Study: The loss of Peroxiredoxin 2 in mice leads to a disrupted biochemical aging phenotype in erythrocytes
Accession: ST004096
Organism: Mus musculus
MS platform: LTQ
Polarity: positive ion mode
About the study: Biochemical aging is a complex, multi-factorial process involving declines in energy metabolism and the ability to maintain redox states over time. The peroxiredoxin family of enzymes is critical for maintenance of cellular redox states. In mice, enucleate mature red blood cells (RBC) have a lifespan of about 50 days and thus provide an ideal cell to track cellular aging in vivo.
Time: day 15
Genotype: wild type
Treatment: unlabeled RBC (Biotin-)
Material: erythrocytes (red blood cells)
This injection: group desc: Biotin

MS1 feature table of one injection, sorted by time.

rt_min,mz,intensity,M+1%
0.68,251.1,1.6e4,-
0.68,267.1,1.4e4,-
0.68,383.3,2.1e4,-
0.68,334.4,1.7e4,-
0.69,187.1,6.8e4,-
0.69,338.2,6.8e4,-
0.69,173.1,4.1e4,-
0.69,248.1,3.6e4,-
0.69,354.9,2.6e4,-
0.69,371.0,1.9e4,-
0.69,307.1,1.6e4,-
0.69,337.1,1.4e4,-
0.69,470.3,1.0e4,-
0.70,373.8,8.0e4,-
0.70,182.2,3.3e4,-
0.70,219.1,3.1e4,-
0.70,355.3,3.0e4,-
0.70,360.0,1.8e4,-
0.71,284.3,4.0e4,-
0.71,166.1,2.6e4,-
0.71,101.2,2.2e4,-
0.71,200.4,1.9e4,-
0.71,372.6,1.5e4,-
0.71,278.2,1.5e4,-
0.71,345.9,1.8e4,21
0.72,159.1,4.0e4,-
0.73,138.1,5.6e4,-
0.73,453.8,1.3e4,-
0.74,454.9,3.8e4,23
0.74,323.2,2.7e4,-
0.75,272.2,2.5e4,-
0.75,379.3,2.2e4,27
0.75,373.2,1.4e4,-
0.76,162.1,8.4e4,-
0.76,310.1,4.5e4,18
0.77,509.9,1.4e4,46
0.77,337.1,1.2e4,-
0.77,244.1,3.8e4,-
0.77,245.1,1.6e4,-
0.77,214.2,1.1e4,-
0.78,370.4,1.6e4,-
0.79,369.3,3.0e4,-
0.79,268.1,4.1e4,-
0.79,252.1,3.6e4,-
0.79,144.2,3.0e4,-
0.79,686.1,1.3e4,54
0.82,246.1,5.5e4,19
0.82,346.0,1.4e4,-
0.83,324.3,5.3e4,-
0.84,430.9,3.7e4,14
0.84,335.0,2.8e4,-
0.84,175.2,2.4e4,-
0.84,269.1,3.1e4,27
0.84,292.0,2.7e4,32
0.84,308.9,2.1e4,-
0.84,176.1,1.0e4,-
0.84,314.1,9.8e3,-
0.87,198.1,4.6e4,-
0.88,336.1,1.5e4,-
0.89,578.0,1.2e4,31
0.90,278.1,7.7e4,-
0.90,280.1,1.4e4,-
0.90,245.1,1.6e4,-
0.90,411.8,1.3e4,22
0.92,248.1,3.5e4,-
0.93,249.1,3.1e4,-
0.96,274.1,1.1e4,-
0.96,277.1,2.4e4,-
0.97,231.1,3.3e4,-
0.98,146.1,1.7e4,-
0.98,216.2,1.3e4,-
0.99,162.1,2.6e4,-
0.99,224.1,1.6e4,-
1.00,219.1,5.8e4,-
1.00,411.1,2.1e4,-
1.00,218.1,1.4e4,-
1.01,133.1,4.4e4,-
1.01,484.4,3.0e4,22
1.02,244.1,1.3e4,-
1.02,186.1,3.6e4,-
1.03,130.2,4.4e4,-
1.04,410.5,1.2e4,-
1.06,428.1,3.4e4,-
1.06,407.2,2.5e4,-
1.06,526.9,3.0e4,-
1.06,196.0,1.5e4,-
1.08,357.0,2.0e4,32
1.08,535.5,1.7e4,27
1.08,332.2,1.4e4,-
1.08,448.0,1.3e4,-
1.08,134.2,1.2e4,-
1.09,563.8,8.0e4,37
1.09,192.0,3.9e4,-
1.09,208.0,2.2e4,-
1.09,257.2,1.3e4,-
1.09,355.8,1.3e4,-
1.09,596.5,1.1e4,-
1.09,315.0,9.9e3,-
1.10,230.0,4.5e4,-
1.10,256.2,3.7e4,-
